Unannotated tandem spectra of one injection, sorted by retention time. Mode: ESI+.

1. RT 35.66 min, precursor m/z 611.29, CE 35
|mz|Rel. Int.|
|-----|-----|
|195.10|13|
|196.20|6|
|236.22|6|
|365.26|6|
|366.27|11|
|368.22|6|
|369.18|10|
|397.26|42|
|398.25|100|
|399.24|15|
|436.29|7|
|437.28|11|
|448.20|40|
|449.21|94|
|450.20|15|
|578.33|32|
|579.22|8|
|593.11|9|

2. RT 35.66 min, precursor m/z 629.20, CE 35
|mz|Rel. Int.|
|-----|-----|
|223.09|32|
|267.14|32|
|355.01|61|
|356.15|52|
|370.99|97|
|372.00|100|
|444.90|30|
|445.95|43|
|542.88|39|
|548.61|79|
|549.28|49|
|573.36|70|
|579.56|37|
|593.05|40|
|593.82|63|
|610.32|42|
|611.21|32|
|613.79|49|

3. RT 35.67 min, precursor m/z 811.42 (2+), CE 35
|mz|Rel. Int.|
|-----|-----|
|665.82|9|
|666.56|6|
|680.19|55|
|722.39|8|
|723.11|9|
|736.59|100|
|737.46|18|
|788.11|20|
|788.97|5|
|793.21|7|
|794.10|6|
|801.77|6|
|1065.48|8|
|1164.56|19|
|1165.55|10|
|1166.64|5|
|1221.58|8|
|1222.61|5|

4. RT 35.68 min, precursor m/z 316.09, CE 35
|mz|Rel. Int.|
|-----|-----|
|245.35|23|
|246.38|22|
|252.21|32|
|256.31|49|
|257.34|23|
|261.03|100|
|273.01|79|
|274.18|63|
|274.97|50|
|279.21|66|
|288.17|72|
|292.34|23|
|297.09|69|
|298.06|54|
|300.21|83|
|301.22|21|
|304.05|39|
|308.70|49|

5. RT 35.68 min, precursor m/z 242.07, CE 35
|mz|Rel. Int.|
|-----|-----|
|88.08|18|
|102.10|21|
|122.28|13|
|137.31|21|
|170.04|19|
|171.29|17|
|175.77|15|
|182.47|29|
|185.04|14|
|197.91|25|
|201.00|65|
|203.85|68|
|205.51|31|
|206.14|35|
|210.11|16|
|218.58|21|
|221.59|37|
|224.09|100|

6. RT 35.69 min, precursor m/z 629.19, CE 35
|mz|Rel. Int.|
|-----|-----|
|207.11|26|
|223.08|38|
|267.27|22|
|355.01|57|
|356.14|59|
|370.93|100|
|371.89|98|
|445.08|24|
|446.01|30|
|542.30|32|
|543.07|42|
|548.84|84|
|573.44|50|
|579.09|37|
|592.80|25|
|593.69|38|
|610.85|41|
|613.01|25|

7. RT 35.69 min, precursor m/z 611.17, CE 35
|mz|Rel. Int.|
|-----|-----|
|195.14|13|
|196.14|4|
|236.19|5|
|365.27|6|
|366.27|11|
|368.21|4|
|369.18|10|
|397.26|40|
|398.27|95|
|399.31|12|
|436.28|6|
|437.19|13|
|448.24|40|
|449.23|100|
|450.27|17|
|578.22|32|
|579.32|6|
|593.24|7|

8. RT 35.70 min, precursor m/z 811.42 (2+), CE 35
|mz|Rel. Int.|
|-----|-----|
|665.80|7|
|666.71|8|
|680.07|44|
|681.06|11|
|722.33|8|
|723.04|8|
|727.62|5|
|736.64|100|
|737.55|18|
|787.83|9|
|788.56|14|
|793.26|8|
|801.75|7|
|1065.50|8|
|1164.53|15|
|1165.59|11|
|1221.56|7|
|1222.63|6|

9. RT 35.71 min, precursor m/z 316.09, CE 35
|mz|Rel. Int.|
|-----|-----|
|188.26|19|
|190.13|23|
|213.39|17|
|222.76|17|
|260.90|100|
|269.47|37|
|271.32|25|
|272.61|78|
|273.66|42|
|274.97|26|
|286.02|20|
|287.08|35|
|288.33|48|
|295.14|29|
|297.34|87|
|298.03|56|
|300.18|33|
|307.16|24|

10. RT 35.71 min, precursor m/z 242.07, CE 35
|mz|Rel. Int.|
|-----|-----|
|109.20|32|
|110.22|23|
|114.10|24|
|154.29|24|
|157.03|32|
|168.21|20|
|186.10|58|
|198.21|30|
|201.00|95|
|219.06|26|
|223.41|79|
|224.24|82|
|228.31|56|
|229.93|100|
|232.45|25|
|233.35|55|
|234.21|28|
|241.95|34|

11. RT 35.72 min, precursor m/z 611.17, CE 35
|mz|Rel. Int.|
|-----|-----|
|195.07|12|
|196.10|5|
|236.14|7|
|366.26|14|
|368.30|6|
|369.18|8|
|397.26|54|
|398.21|100|
|399.20|14|
|436.32|9|
|437.23|14|
|448.17|38|
|449.22|96|
|450.26|17|
|578.26|34|
|579.25|8|
|592.53|8|
|593.39|5|

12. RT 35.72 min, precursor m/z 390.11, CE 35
|mz|Rel. Int.|
|-----|-----|
|235.33|11|
|308.01|100|
|321.39|18|
|322.05|18|
|331.30|14|
|332.57|12|
|343.10|24|
|344.12|27|
|348.96|20|
|353.96|17|
|358.54|34|
|360.23|18|
|371.33|48|
|372.11|88|
|373.26|14|
|375.02|12|
|381.09|11|
|389.74|13|

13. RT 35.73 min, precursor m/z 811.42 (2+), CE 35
|mz|Rel. Int.|
|-----|-----|
|665.79|7|
|666.56|9|
|680.06|47|
|681.04|12|
|722.64|12|
|736.56|100|
|737.51|18|
|788.11|17|
|788.93|5|
|793.25|7|
|801.73|7|
|1065.45|7|
|1066.50|6|
|1164.53|16|
|1165.58|10|
|1221.58|6|

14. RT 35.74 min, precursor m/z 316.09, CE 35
|mz|Rel. Int.|
|-----|-----|
|187.04|16|
|246.14|22|
|258.78|16|
|260.96|62|
|269.42|22|
|270.12|48|
|271.13|19|
|272.91|71|
|274.76|60|
|279.53|25|
|288.16|42|
|288.85|15|
|297.04|33|
|298.06|100|
|300.08|24|
|301.08|27|
|306.48|28|
|308.19|18|

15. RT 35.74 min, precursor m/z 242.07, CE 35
|mz|Rel. Int.|
|-----|-----|
|81.21|17|
|157.49|9|
|160.04|16|
|185.34|23|
|186.21|9|
|196.51|10|
|197.94|12|
|199.18|15|
|200.92|100|
|203.97|23|
|206.06|36|
|206.98|18|
|214.23|19|
|218.97|10|
|221.44|72|
|224.07|92|
|227.30|21|
|232.73|11|

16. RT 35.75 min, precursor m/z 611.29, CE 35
|mz|Rel. Int.|
|-----|-----|
|195.08|14|
|236.21|6|
|365.20|6|
|366.29|14|
|368.22|7|
|369.21|9|
|397.27|47|
|398.30|100|
|399.22|16|
|436.16|8|
|437.14|13|
|448.20|44|
|449.22|97|
|450.23|19|
|578.28|33|
|579.20|9|
|592.49|5|
|593.23|9|

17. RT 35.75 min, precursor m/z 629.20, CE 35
|mz|Rel. Int.|
|-----|-----|
|207.09|16|
|223.15|38|
|355.22|39|
|356.15|46|
|370.95|100|
|372.03|82|
|404.83|16|
|444.99|16|
|446.01|37|
|548.73|86|
|573.23|17|
|573.89|20|
|579.25|34|
|583.06|21|
|592.46|20|
|593.65|34|
|610.25|38|
|611.21|22|

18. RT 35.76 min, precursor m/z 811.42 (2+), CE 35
|mz|Rel. Int.|
|-----|-----|
|665.74|9|
|666.53|8|
|680.07|49|
|681.06|11|
|722.40|8|
|723.07|10|
|736.59|100|
|737.53|21|
|787.85|13|
|788.63|14|
|793.16|7|
|794.03|7|
|801.75|7|
|1065.51|7|
|1164.48|16|
|1165.52|10|
|1221.54|7|
|1222.64|6|

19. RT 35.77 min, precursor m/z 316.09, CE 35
|mz|Rel. Int.|
|-----|-----|
|198.09|11|
|228.27|12|
|255.30|16|
|260.98|100|
|268.07|19|
|269.95|18|
|273.12|30|
|274.10|18|
|279.99|16|
|295.00|38|
|295.67|24|
|297.30|28|
|298.40|26|
|300.20|31|
|300.84|33|
|306.62|26|
|308.02|32|
|316.10|17|

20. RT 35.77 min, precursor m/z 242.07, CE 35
|mz|Rel. Int.|
|-----|-----|
|85.31|17|
|102.20|30|
|153.36|20|
|158.18|15|
|182.04|22|
|197.30|28|
|200.22|14|
|201.03|51|
|203.93|24|
|206.22|21|
|210.17|16|
|213.94|25|
|221.13|100|
|222.98|27|
|224.07|91|
|225.02|46|
|227.59|19|
|234.16|26|

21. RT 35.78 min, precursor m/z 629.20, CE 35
|mz|Rel. Int.|
|-----|-----|
|223.08|30|
|267.09|19|
|355.07|43|
|356.10|44|
|371.06|100|
|372.06|96|
|445.95|38|
|548.84|83|
|573.52|24|
|579.35|23|
|580.01|24|
|583.06|18|
|592.89|47|
|593.72|30|
|610.16|34|
|611.13|27|
|613.80|38|
|614.77|25|

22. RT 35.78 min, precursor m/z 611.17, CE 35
|mz|Rel. Int.|
|-----|-----|
|195.05|14|
|196.13|8|
|236.10|8|
|365.19|5|
|366.23|11|
|368.14|5|
|369.18|13|
|397.23|47|
|398.24|100|
|399.25|12|
|436.27|6|
|437.22|13|
|448.19|47|
|449.19|92|
|450.18|18|
|578.28|37|
|579.31|9|
|593.18|10|

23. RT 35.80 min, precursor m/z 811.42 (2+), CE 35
|mz|Rel. Int.|
|-----|-----|
|665.81|7|
|666.54|8|
|680.12|43|
|681.08|8|
|722.63|10|
|728.06|5|
|736.56|100|
|737.48|16|
|788.10|19|
|793.51|10|
|801.65|6|
|994.53|5|
|1065.49|7|
|1066.50|5|
|1164.50|15|
|1165.52|8|
|1221.58|5|
|1222.67|5|

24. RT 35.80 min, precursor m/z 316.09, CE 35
|mz|Rel. Int.|
|-----|-----|
|150.95|17|
|238.26|18|
|250.31|16|
|260.88|100|
|265.11|16|
|273.04|38|
|275.08|32|
|279.04|40|
|284.27|23|
|287.85|54|
|289.82|20|
|294.12|16|
|297.21|63|
|298.15|44|
|299.61|34|
|301.23|45|
|306.82|21|
|308.19|20|

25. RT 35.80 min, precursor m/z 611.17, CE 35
|mz|Rel. Int.|
|-----|-----|
|195.15|14|
|196.07|6|
|236.09|7|
|365.30|5|
|366.20|11|
|368.23|7|
|369.24|7|
|397.35|55|
|398.28|100|
|399.31|15|
|436.22|6|
|437.16|13|
|448.25|56|
|449.22|97|
|450.24|15|
|578.24|37|
|579.30|7|
|593.26|6|

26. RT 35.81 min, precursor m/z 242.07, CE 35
|mz|Rel. Int.|
|-----|-----|
|126.97|37|
|144.38|23|
|149.23|24|
|157.06|23|
|169.14|20|
|181.28|25|
|182.09|18|
|198.22|24|
|201.00|100|
|203.98|59|
|206.18|32|
|213.86|25|
|221.35|26|
|224.15|90|
|225.14|18|
|229.39|29|
|232.61|80|
|234.10|24|

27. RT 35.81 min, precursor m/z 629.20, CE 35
|mz|Rel. Int.|
|-----|-----|
|207.07|35|
|223.12|56|
|224.14|32|
|268.21|22|
|355.07|45|
|356.02|70|
|370.88|95|
|371.97|100|
|445.82|59|
|543.04|24|
|548.90|86|
|573.30|46|
|579.41|32|
|592.82|42|
|593.70|58|
|610.18|43|
|611.15|41|
|613.85|38|

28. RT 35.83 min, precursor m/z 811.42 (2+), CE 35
|mz|Rel. Int.|
|-----|-----|
|666.07|12|
|680.08|43|
|681.01|9|
|722.65|12|
|736.59|100|
|737.62|15|
|788.09|18|
|793.60|8|
|801.73|6|
|1065.53|9|
|1164.54|17|
|1165.62|10|
|1221.54|6|
|1222.63|4|

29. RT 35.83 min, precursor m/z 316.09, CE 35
|mz|Rel. Int.|
|-----|-----|
|203.12|26|
|239.89|15|
|248.87|11|
|255.21|13|
|261.06|75|
|273.22|66|
|274.44|31|
|279.13|12|
|287.33|23|
|288.13|57|
|294.17|19|
|297.27|100|
|298.32|22|
|300.18|49|
|301.35|44|
|306.40|11|
|307.08|27|
|308.71|27|

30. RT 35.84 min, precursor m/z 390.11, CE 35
|mz|Rel. Int.|
|-----|-----|
|288.43|8|
|297.64|15|
|307.92|100|
|315.24|9|
|321.74|32|
|331.64|9|
|334.74|22|
|343.19|27|
|344.17|40|
|347.47|9|
|349.01|25|
|353.93|19|
|362.21|16|
|363.13|10|
|371.58|44|
|372.31|64|
|375.30|9|
|375.99|10|

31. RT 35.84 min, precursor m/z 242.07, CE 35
|mz|Rel. Int.|
|-----|-----|
|134.97|15|
|149.34|19|
|172.06|32|
|196.25|19|
|199.16|21|
|200.27|16|
|201.07|31|
|203.95|31|
|205.93|22|
|209.71|19|
|214.13|24|
|219.49|20|
|220.11|33|
|221.45|26|
|224.18|100|
|225.09|26|
|226.13|15|
|233.04|42|

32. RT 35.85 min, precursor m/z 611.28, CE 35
|mz|Rel. Int.|
|-----|-----|
|195.12|14|
|196.12|6|
|236.20|5|
|365.29|5|
|366.26|11|
|368.32|5|
|369.31|11|
|397.26|42|
|398.24|100|
|399.26|22|
|436.23|9|
|437.25|14|
|448.28|39|
|449.24|93|
|450.31|21|
|578.32|30|
|579.29|14|
|593.12|7|

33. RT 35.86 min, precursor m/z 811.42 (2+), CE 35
|mz|Rel. Int.|
|-----|-----|
|666.09|12|
|679.82|27|
|680.53|30|
|722.63|12|
|727.71|6|
|736.56|100|
|737.59|18|
|788.12|18|
|788.94|6|
|793.17|7|
|794.06|4|
|801.64|8|
|994.39|5|
|1065.43|7|
|1164.54|15|
|1165.49|9|
|1221.56|6|
|1222.57|5|

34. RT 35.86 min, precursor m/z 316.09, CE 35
|mz|Rel. Int.|
|-----|-----|
|184.15|14|
|258.31|15|
|261.15|100|
|270.15|23|
|273.16|40|
|273.77|30|
|274.84|13|
|279.02|43|
|280.83|12|
|288.29|28|
|293.78|23|
|295.38|20|
|297.46|61|
|299.09|12|
|300.26|15|
|301.28|38|
|302.86|14|
|307.32|15|

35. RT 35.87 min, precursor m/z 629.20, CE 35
|mz|Rel. Int.|
|-----|-----|
|222.99|32|
|267.22|15|
|355.10|40|
|356.01|37|
|370.99|100|
|371.93|75|
|444.87|21|
|445.91|41|
|542.96|18|
|543.79|22|
|548.77|50|
|579.48|19|
|582.91|18|
|592.50|18|
|593.54|32|
|606.11|14|
|610.27|20|
|611.23|44|

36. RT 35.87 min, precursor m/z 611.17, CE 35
|mz|Rel. Int.|
|-----|-----|
|195.18|12|
|196.12|6|
|236.17|7|
|365.24|6|
|366.17|12|
|368.24|7|
|369.23|9|
|397.24|47|
|398.29|100|
|399.24|15|
|436.15|7|
|437.22|14|
|448.16|41|
|449.22|96|
|450.22|15|
|578.23|34|
|579.31|9|
|593.28|5|

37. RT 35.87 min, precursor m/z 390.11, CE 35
|mz|Rel. Int.|
|-----|-----|
|207.10|10|
|264.20|9|
|282.09|14|
|297.34|39|
|298.14|14|
|307.98|98|
|321.98|48|
|332.01|11|
|335.47|18|
|341.07|19|
|343.19|21|
|344.20|39|
|348.49|19|
|362.10|21|
|371.11|21|
|372.26|100|
|374.99|21|
|380.56|15|

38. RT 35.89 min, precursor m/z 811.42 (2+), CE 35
|mz|Rel. Int.|
|-----|-----|
|666.03|22|
|679.79|43|
|680.50|45|
|722.64|19|
|728.05|9|
|736.28|100|
|737.03|97|
|788.17|30|
|789.06|10|
|793.61|13|
|801.71|11|
|994.49|8|
|1065.52|11|
|1066.50|8|
|1164.58|27|
|1165.54|15|
|1221.56|13|
|1222.56|8|

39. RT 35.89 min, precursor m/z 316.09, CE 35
|mz|Rel. Int.|
|-----|-----|
|173.12|30|
|218.48|18|
|255.32|14|
|260.94|100|
|269.72|14|
|272.60|42|
|273.28|14|
|275.27|16|
|279.26|28|
|287.46|17|
|288.19|30|
|293.01|22|
|294.59|20|
|297.27|54|
|298.04|42|
|300.25|58|
|306.94|24|
|308.27|14|

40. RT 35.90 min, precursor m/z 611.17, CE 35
|mz|Rel. Int.|
|-----|-----|
|195.12|14|
|196.18|9|
|236.14|6|
|365.25|7|
|366.22|12|
|368.19|5|
|369.19|10|
|397.29|49|
|398.26|100|
|399.33|12|
|436.18|6|
|437.15|15|
|448.17|41|
|449.22|91|
|450.32|17|
|578.26|33|
|579.28|9|
|593.22|5|

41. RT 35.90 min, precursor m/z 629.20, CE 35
|mz|Rel. Int.|
|-----|-----|
|207.14|19|
|223.07|19|
|224.10|28|
|355.13|64|
|356.17|41|
|370.96|100|
|371.99|90|
|446.00|54|
|541.99|20|
|548.83|59|
|573.26|36|
|579.56|26|
|588.11|22|
|592.70|23|
|593.69|84|
|610.55|66|
|611.47|24|
|612.98|20|

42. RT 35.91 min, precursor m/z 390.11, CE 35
|mz|Rel. Int.|
|-----|-----|
|298.15|25|
|308.09|72|
|321.87|38|
|343.24|28|
|344.19|21|
|347.17|11|
|349.14|31|
|354.27|16|
|366.63|15|
|368.64|11|
|370.01|14|
|371.26|56|
|372.16|100|
|374.76|17|
|375.96|13|
|381.22|18|
|381.94|13|
|382.55|10|

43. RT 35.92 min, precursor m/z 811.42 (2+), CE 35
|mz|Rel. Int.|
|-----|-----|
|666.03|20|
|680.09|84|
|681.06|12|
|722.58|17|
|728.13|8|
|736.34|100|
|737.05|86|
|788.11|33|
|789.06|7|
|793.26|12|
|801.65|10|
|994.55|6|
|1065.46|12|
|1066.50|7|
|1164.54|26|
|1165.54|17|
|1221.57|9|
|1222.56|7|

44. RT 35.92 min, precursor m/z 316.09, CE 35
|mz|Rel. Int.|
|-----|-----|
|94.40|15|
|174.27|12|
|232.21|13|
|247.28|11|
|256.68|13|
|260.95|100|
|270.19|17|
|271.74|32|
|273.29|73|
|274.95|23|
|278.98|36|
|285.25|14|
|287.17|12|
|287.94|23|
|288.73|15|
|297.27|31|
|298.22|17|
|308.31|15|

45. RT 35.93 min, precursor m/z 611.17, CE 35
|mz|Rel. Int.|
|-----|-----|
|195.14|15|
|236.24|7|
|365.28|7|
|366.25|12|
|367.17|6|
|368.29|7|
|369.20|12|
|397.34|54|
|398.29|94|
|399.35|11|
|437.20|9|
|448.23|47|
|449.26|100|
|450.34|13|
|578.32|35|
|579.30|8|
|592.51|6|
|593.30|6|

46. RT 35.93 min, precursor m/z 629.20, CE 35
|mz|Rel. Int.|
|-----|-----|
|207.16|28|
|223.09|65|
|224.25|24|
|267.14|20|
|355.10|27|
|356.12|53|
|370.94|100|
|371.99|98|
|444.84|20|
|446.01|60|
|548.62|54|
|549.57|25|
|573.58|27|
|593.08|18|
|593.89|45|
|610.48|34|
|611.35|29|
|613.93|22|

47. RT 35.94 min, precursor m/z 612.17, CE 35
|mz|Rel. Int.|
|-----|-----|
|195.08|12|
|196.20|7|
|366.22|8|
|367.16|10|
|370.22|7|
|397.29|31|
|398.32|52|
|399.25|85|
|400.33|10|
|437.23|8|
|438.27|14|
|448.13|17|
|449.25|59|
|450.25|100|
|451.31|14|
|579.37|35|
|593.43|8|
|594.22|7|

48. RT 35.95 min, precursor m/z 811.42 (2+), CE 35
|mz|Rel. Int.|
|-----|-----|
|666.00|12|
|679.83|29|
|680.53|24|
|722.66|14|
|727.74|5|
|736.59|100|
|737.51|22|
|787.85|11|
|788.65|11|
|793.31|6|
|794.07|6|
|801.73|7|
|1065.38|8|
|1066.55|5|
|1164.53|16|
|1165.50|10|
|1221.48|6|

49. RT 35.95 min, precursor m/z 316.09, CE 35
|mz|Rel. Int.|
|-----|-----|
|151.58|23|
|176.17|35|
|204.33|19|
|213.33|22|
|261.10|100|
|270.38|40|
|271.11|19|
|273.01|72|
|278.99|40|
|280.05|20|
|283.34|23|
|288.30|26|
|294.74|40|
|297.27|57|
|298.19|48|
|300.24|88|
|306.99|27|
|308.24|54|

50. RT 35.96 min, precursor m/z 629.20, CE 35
|mz|Rel. Int.|
|-----|-----|
|207.08|26|
|223.01|32|
|355.03|47|
|356.12|53|
|370.85|90|
|372.01|100|
|445.01|40|
|445.91|43|
|500.88|19|
|548.38|29|
|573.47|41|
|579.60|20|
|582.90|26|
|592.76|32|
|593.63|52|
|610.21|55|
|611.31|42|
|613.97|23|

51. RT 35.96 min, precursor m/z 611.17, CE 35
|mz|Rel. Int.|
|-----|-----|
|195.13|14|
|196.14|6|
|236.12|6|
|365.14|5|
|366.35|12|
|368.01|9|
|369.29|10|
|397.26|47|
|398.24|100|
|399.30|17|
|436.13|9|
|437.10|17|
|448.23|48|
|449.23|92|
|450.31|15|
|578.23|33|
|579.23|6|
|593.32|6|

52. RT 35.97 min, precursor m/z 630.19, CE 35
|mz|Rel. Int.|
|-----|-----|
|223.15|39|
|225.08|46|
|355.18|31|
|357.14|51|
|370.95|50|
|371.94|37|
|372.98|100|
|447.08|49|
|484.93|26|
|548.92|66|
|574.13|34|
|583.84|53|
|593.64|25|
|594.76|60|
|611.29|66|
|612.31|44|
|614.55|85|
|615.71|47|

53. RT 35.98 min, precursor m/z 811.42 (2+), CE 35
|mz|Rel. Int.|
|-----|-----|
|666.09|11|
|679.85|25|
|680.59|30|
|722.72|12|
|727.68|4|
|736.57|100|
|737.54|13|
|788.14|17|
|793.68|6|
|801.72|6|
|1065.53|7|
|1066.57|4|
|1164.58|15|
|1165.60|10|
|1221.54|5|
|1222.56|5|

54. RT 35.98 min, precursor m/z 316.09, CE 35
|mz|Rel. Int.|
|-----|-----|
|118.29|17|
|186.12|26|
|261.10|100|
|272.68|54|
|275.05|21|
|279.19|26|
|280.26|25|
|288.15|36|
|289.01|19|
|294.25|26|
|295.27|17|
|297.16|26|
|298.09|90|
|300.38|32|
|301.18|19|
|301.96|19|
|306.82|25|
|308.20|40|

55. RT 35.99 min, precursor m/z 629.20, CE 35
|mz|Rel. Int.|
|-----|-----|
|208.09|22|
|223.10|37|
|224.14|28|
|240.66|26|
|267.08|36|
|355.18|38|
|356.12|79|
|370.91|84|
|371.96|100|
|445.01|22|
|445.95|54|
|548.66|36|
|573.80|33|
|582.41|21|
|593.67|50|
|610.10|35|
|611.13|53|
|613.93|23|

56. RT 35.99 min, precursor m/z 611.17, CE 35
|mz|Rel. Int.|
|-----|-----|
|195.11|12|
|196.14|5|
|236.12|5|
|365.16|7|
|366.29|11|
|368.22|8|
|369.26|11|
|397.34|49|
|398.30|100|
|399.30|11|
|436.19|9|
|437.25|14|
|448.22|50|
|449.25|99|
|450.32|13|
|578.27|29|
|579.34|6|
|593.33|5|

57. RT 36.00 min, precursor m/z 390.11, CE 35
|mz|Rel. Int.|
|-----|-----|
|251.17|8|
|296.98|9|
|298.00|35|
|307.96|100|
|316.93|9|
|322.10|15|
|333.87|11|
|335.20|13|
|344.26|9|
|348.74|11|
|354.49|9|
|362.05|8|
|369.34|9|
|371.29|23|
|372.27|63|
|375.04|10|
|380.71|13|
|387.34|8|

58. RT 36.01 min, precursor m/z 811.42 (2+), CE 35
|mz|Rel. Int.|
|-----|-----|
|665.83|7|
|666.58|9|
|680.11|49|
|680.99|11|
|722.64|10|
|727.90|6|
|736.58|100|
|737.53|20|
|788.10|18|
|789.04|4|
|793.41|5|
|801.71|6|
|1065.46|7|
|1066.50|4|
|1164.52|14|
|1165.50|10|
|1221.57|6|
|1222.60|4|

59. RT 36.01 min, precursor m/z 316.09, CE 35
|mz|Rel. Int.|
|-----|-----|
|232.92|18|
|261.05|97|
|269.20|32|
|270.12|48|
|273.15|95|
|274.14|26|
|274.82|22|
|279.09|39|
|280.09|19|
|284.39|20|
|288.41|54|
|293.16|29|
|294.31|29|
|297.09|68|
|298.10|31|
|300.34|100|
|301.07|34|
|307.86|27|

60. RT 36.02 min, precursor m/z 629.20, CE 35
|mz|Rel. Int.|
|-----|-----|
|207.09|22|
|223.04|36|
|224.15|13|
|267.06|36|
|355.13|42|
|356.04|72|
|370.20|12|
|370.95|100|
|372.00|100|
|445.01|43|
|445.89|35|
|571.11|13|
|583.16|15|
|592.79|35|
|593.48|18|
|594.10|34|
|610.18|38|
|611.11|26|

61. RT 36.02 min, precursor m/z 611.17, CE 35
|mz|Rel. Int.|
|-----|-----|
|195.06|13|
|196.14|5|
|236.17|7|
|365.29|7|
|366.28|12|
|368.22|6|
|369.17|10|
|397.25|43|
|398.21|100|
|399.28|15|
|436.29|8|
|437.18|13|
|448.26|47|
|449.24|99|
|450.21|15|
|578.29|40|
|579.25|7|
|593.29|5|

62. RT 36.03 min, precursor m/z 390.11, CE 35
|mz|Rel. Int.|
|-----|-----|
|297.74|32|
|308.05|84|
|310.97|9|
|320.19|10|
|321.95|11|
|342.36|7|
|344.30|31|
|347.16|11|
|349.28|7|
|353.90|15|
|367.05|15|
|369.97|12|
|371.17|20|
|372.21|100|
|374.83|7|
|375.99|9|
|380.72|26|
|381.47|10|

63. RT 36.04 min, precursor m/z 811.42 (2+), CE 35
|mz|Rel. Int.|
|-----|-----|
|665.79|12|
|666.59|14|
|679.89|63|
|680.64|49|
|722.60|22|
|727.97|10|
|736.42|100|
|737.04|99|
|788.08|26|
|789.03|8|
|793.56|17|
|801.67|11|
|1065.48|11|
|1066.54|9|
|1164.58|29|
|1165.59|19|
|1221.51|12|
|1222.48|9|

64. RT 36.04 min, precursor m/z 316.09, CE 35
|mz|Rel. Int.|
|-----|-----|
|151.11|20|
|173.59|29|
|255.04|23|
|257.03|21|
|261.10|89|
|265.16|25|
|271.86|31|
|273.13|83|
|287.13|20|
|288.23|65|
|293.68|42|
|295.69|25|
|297.27|100|
|298.17|78|
|299.91|21|
|301.25|40|
|306.87|28|
|308.02|62|

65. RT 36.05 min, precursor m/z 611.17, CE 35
|mz|Rel. Int.|
|-----|-----|
|195.10|14|
|196.03|6|
|236.22|7|
|365.27|8|
|366.20|11|
|368.18|6|
|369.23|10|
|397.25|45|
|398.27|100|
|399.32|14|
|436.29|5|
|437.24|11|
|448.19|39|
|449.20|96|
|450.21|15|
|578.33|29|
|579.39|8|
|593.30|6|

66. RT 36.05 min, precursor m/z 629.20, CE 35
|mz|Rel. Int.|
|-----|-----|
|207.02|24|
|223.02|40|
|342.14|16|
|355.07|70|
|356.09|31|
|371.01|100|
|372.02|77|
|430.00|26|
|444.97|36|
|446.00|22|
|548.64|16|
|549.45|20|
|573.44|18|
|582.94|16|
|592.90|55|
|593.77|46|
|610.29|22|
|611.11|20|

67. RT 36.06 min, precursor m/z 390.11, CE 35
|mz|Rel. Int.|
|-----|-----|
|164.44|18|
|243.74|14|
|276.14|21|
|297.07|22|
|297.89|28|
|307.96|89|
|321.41|19|
|322.15|21|
|343.07|18|
|346.26|15|
|348.95|18|
|354.17|14|
|368.17|15|
|369.12|11|
|371.20|38|
|372.23|100|
|374.97|15|
|376.14|11|

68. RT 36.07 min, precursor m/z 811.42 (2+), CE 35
|mz|Rel. Int.|
|-----|-----|
|666.09|13|
|679.87|20|
|680.51|30|
|722.41|8|
|723.18|5|
|727.97|5|
|736.61|100|
|737.52|21|
|787.80|8|
|788.57|12|
|793.14|4|
|794.02|4|
|801.74|8|
|1065.47|7|
|1164.55|12|
|1165.57|9|
|1221.57|5|

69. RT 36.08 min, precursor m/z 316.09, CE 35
|mz|Rel. Int.|
|-----|-----|
|144.12|14|
|223.24|27|
|232.22|19|
|261.00|100|
|270.34|19|
|273.28|70|
|274.72|36|
|279.06|15|
|288.08|100|
|289.08|16|
|292.80|24|
|294.67|27|
|297.42|79|
|298.21|73|
|299.42|29|
|300.28|43|
|303.66|25|
|308.15|29|

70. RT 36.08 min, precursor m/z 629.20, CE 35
|mz|Rel. Int.|
|-----|-----|
|207.08|14|
|223.06|33|
|224.23|13|
|267.10|16|
|268.08|15|
|355.02|34|
|356.01|30|
|370.97|100|
|372.00|70|
|445.08|29|
|445.85|30|
|549.07|18|
|582.65|12|
|592.53|15|
|593.67|37|
|609.99|15|
|611.06|48|
|613.82|11|

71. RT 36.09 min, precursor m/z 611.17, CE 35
|mz|Rel. Int.|
|-----|-----|
|195.13|11|
|196.17|5|
|236.22|6|
|237.22|5|
|366.27|13|
|368.24|5|
|369.26|10|
|397.24|40|
|398.25|100|
|399.29|14|
|436.40|8|
|437.29|12|
|448.23|42|
|449.25|100|
|450.31|13|
|578.28|33|
|579.37|5|
|593.41|5|

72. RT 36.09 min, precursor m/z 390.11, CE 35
|mz|Rel. Int.|
|-----|-----|
|164.10|24|
|297.10|22|
|298.02|32|
|308.07|85|
|334.20|16|
|343.16|26|
|344.21|15|
|354.23|20|
|361.99|14|
|363.30|13|
|365.65|14|
|366.80|14|
|369.16|17|
|371.46|93|
|372.37|100|
|376.00|12|
|381.56|13|
|382.25|19|

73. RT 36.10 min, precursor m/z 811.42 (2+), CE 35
|mz|Rel. Int.|
|-----|-----|
|666.07|22|
|680.04|78|
|681.01|19|
|722.61|19|
|728.17|6|
|736.33|98|
|737.03|100|
|737.90|9|
|788.07|31|
|788.98|7|
|793.29|12|
|801.66|9|
|994.51|7|
|1065.52|12|
|1164.54|28|
|1165.59|17|
|1221.55|10|
|1222.67|8|

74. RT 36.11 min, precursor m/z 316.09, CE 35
|mz|Rel. Int.|
|-----|-----|
|118.12|13|
|218.09|11|
|222.47|12|
|252.24|12|
|261.01|100|
|264.74|11|
|269.90|13|
|272.30|22|
|273.18|51|
|279.46|43|
|287.20|24|
|288.10|35|
|297.31|42|
|298.21|24|
|300.28|36|
|306.18|17|
|307.30|11|
|308.21|12|

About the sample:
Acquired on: LTQ-FT (Thermo Fisher Scientific)
Run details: blank injection
Dataset: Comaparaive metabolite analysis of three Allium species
